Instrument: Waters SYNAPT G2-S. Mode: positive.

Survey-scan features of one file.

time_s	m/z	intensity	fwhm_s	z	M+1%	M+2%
416	172.975	2.2e3	78	-	-	-
416	399.321	1.4e3	37	-	-	-
416	377.226	1.1e3	45	-	-	-
416	381.312	1.1e3	24	-	-	-
416	329.156	8.8e2	20	-	-	-
416	169.101	8.3e2	24	-	-	-
420	523.247	1.4e3	37	-	-	-
420	141.017	1.3e3	82	-	-	-
420	350.229	1.1e3	44	-	-	-
424	163.147	1.8e3	33	-	-	-
424	291.155	1.6e3	46	-	-	-
424	523.282	1.4e3	32	-	-	-
424	537.259	9.6e2	69	-	-	-
424	166.084	7.5e2	28	-	-	-
424	321.240	7.0e2	29	-	-	-
424	179.105	6.3e2	25	-	-	-
424	297.183	4.1e2	28	-	-	-
424	481.238	4.0e2	33	-	-	-
429	140.067	2.0e3	77	-	-	-
429	429.297	1.0e3	20	-	-	-
429	483.251	9.5e2	17	-	-	-
429	467.220	9.5e2	25	-	-	-
429	229.194	7.8e2	40	-	-	-
429	493.238	7.6e2	24	-	-	-
429	194.116	7.6e2	149	-	-	-
429	527.312	5.3e2	36	-	-	-
429	249.145	4.4e2	48	-	-	-
429	464.278	4.1e2	20	-	-	-
432	481.199	2.0e3	20	-	-	-
432	443.221	1.9e3	17	-	-	-
432	343.170	1.6e3	12	-	-	-
432	289.176	1.0e3	28	-	-	-
432	259.093	6.0e2	20	-	-	-
432	153.066	5.5e2	28	-	-	-
432	543.309	5.1e2	20	-	-	-
432	331.188	3.9e2	45	-	-	-
437	455.258	2.1e3	37	-	-	-
437	337.233	1.7e3	20	-	-	-
437	308.204	1.0e3	44	-	-	-
441	419.200	2.0e3	16	-	-	-
441	495.252	1.4e3	25	-	-	-
441	441.181	7.2e2	20	-	-	-
441	315.193	6.2e2	15	-	-	-
441	507.250	5.0e2	15	-	-	-
441	335.182	4.5e2	40	-	-	-
441	102.954	3.6e2	96	-	-	-
441	209.151	3.4e2	23	-	-	-
444	301.177	3.5e2	40	-	-	-
444	407.201	3.4e2	52	-	-	-
449	405.222	1.4e3	13	-	-	-
449	275.160	6.2e2	33	-	-	-
449	205.157	3.5e2	36	-	-	-
452	449.247	2.1e3	25	-	-	-
452	493.273	1.6e3	23	-	-	-
452	287.198	1.4e3	21	-	-	-
452	537.300	8.6e2	12	-	-	-
452	323.180	8.4e2	20	-	-	-
452	421.182	6.9e2	20	-	-	-
452	497.265	3.8e2	31	-	-	-
452	230.140	2.6e2	31	-	-	-
452	495.289	2.3e2	31	-	-	-
457	277.175	1.0e3	16	-	-	-
457	135.043	8.2e2	25	-	-	-
457	351.174	5.9e2	25	-	-	-
457	302.230	2.1e2	16	-	-	-
460	228.267	1.3e3	23	-	-	-
460	385.176	5.3e2	28	-	-	-
460	171.119	4.1e2	20	-	-	-
460	361.229	3.7e2	15	-	-	-
460	310.202	3.2e2	28	-	-	-
460	273.092	2.3e2	25	-	-	-
465	421.216	1.5e3	20	-	-	-
465	112.966	3.3e2	68	-	-	-
465	215.089	2.8e2	20	-	-	-
469	259.166	8.0e2	20	-	-	-
469	191.177	6.0e2	20	-	-	-
469	164.930	1.9e2	23	-	-	-
469	110.009	1.9e2	28	-	-	-
472	268.262	7.6e2	20	-	-	-
472	117.959	7.2e2	104	-	-	-
472	311.218	4.4e2	31	-	-	-
472	132.055	2.7e2	48	-	-	-
477	337.232	1.9e3	16	-	-	-
477	279.091	1.3e3	84	-	-	-
477	249.185	2.5e2	16	-	-	-
477	130.064	2.0e2	48	-	-	-
480	100.956	1.6e3	153	1	11	-
480	237.146	1.1e3	20	-	-	-
480	186.184	4.1e2	31	-	-	-
480	247.128	1.7e2	33	-	-	-
485	299.180	1.5e3	24	-	-	-
485	141.982	1.3e3	157	-	-	-
485	351.212	1.2e3	16	-	-	-
485	259.163	8.4e2	33	-	-	-
485	317.119	4.1e2	56	-	-	-
485	317.170	1.9e2	31	-	-	-
485	355.185	1.5e2	31	-	-	-
488	575.274	8.8e2	15	-	-	-
488	126.959	5.2e2	72	-	-	-
488	305.206	3.9e2	28	-	-	-
